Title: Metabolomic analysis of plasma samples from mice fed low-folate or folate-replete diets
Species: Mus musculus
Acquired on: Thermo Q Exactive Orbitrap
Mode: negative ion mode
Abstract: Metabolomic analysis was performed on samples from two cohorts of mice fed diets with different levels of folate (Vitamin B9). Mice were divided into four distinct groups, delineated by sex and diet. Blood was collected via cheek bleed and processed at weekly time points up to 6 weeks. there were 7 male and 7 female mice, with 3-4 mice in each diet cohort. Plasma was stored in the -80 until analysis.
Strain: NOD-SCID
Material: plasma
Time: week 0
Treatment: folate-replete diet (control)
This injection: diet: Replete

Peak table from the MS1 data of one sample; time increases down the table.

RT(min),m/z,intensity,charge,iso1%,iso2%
4.45,144.046,1.9e5,-,-,-
4.45,298.914,1.2e5,-,-,-
4.45,131.072,9.5e4,-,-,-
4.45,158.083,6.1e4,-,-,-
4.47,257.925,8.3e4,-,-,-
4.47,225.008,6.3e4,-,-,-
4.47,167.047,5.7e4,-,-,-
4.47,319.068,4.9e4,-,-,-
4.49,303.073,2.7e5,1,14,-
4.49,130.051,2.7e5,-,-,-
4.49,280.904,8.0e4,-,-,-
4.49,440.873,4.4e4,-,-,-
4.51,119.050,1.1e5,-,-,-
4.51,387.167,7.0e4,-,-,-
4.53,151.007,1.2e5,-,-,-
4.53,234.008,8.7e4,-,-,-
4.53,243.099,6.9e4,-,-,-
4.53,338.089,6.0e4,-,-,-
4.53,257.078,5.2e4,-,-,-
4.53,341.089,4.8e4,-,-,-
4.55,174.078,1.4e5,-,-,-
4.55,195.034,1.2e5,-,-,-
4.55,220.937,8.3e4,-,-,-
4.55,86.025,4.6e4,-,-,-
4.59,401.057,6.0e4,-,-,-
4.59,172.041,5.6e4,-,-,-
4.59,185.013,5.5e4,-,-,-
4.59,478.033,4.7e4,-,-,-
4.63,202.073,1.4e5,-,-,-
4.63,101.025,1.1e5,-,-,-
4.63,234.992,9.4e4,-,-,-
4.63,321.082,4.7e4,-,-,-
4.65,400.055,3.3e5,-,-,-
4.65,146.083,7.3e4,-,-,-
4.65,99.009,6.6e4,-,-,-
4.65,155.002,6.0e4,-,-,-
4.65,220.108,5.1e4,-,-,-
4.67,256.156,1.2e5,-,-,-
4.67,247.029,4.4e4,-,-,-
4.67,177.041,3.9e4,-,-,-
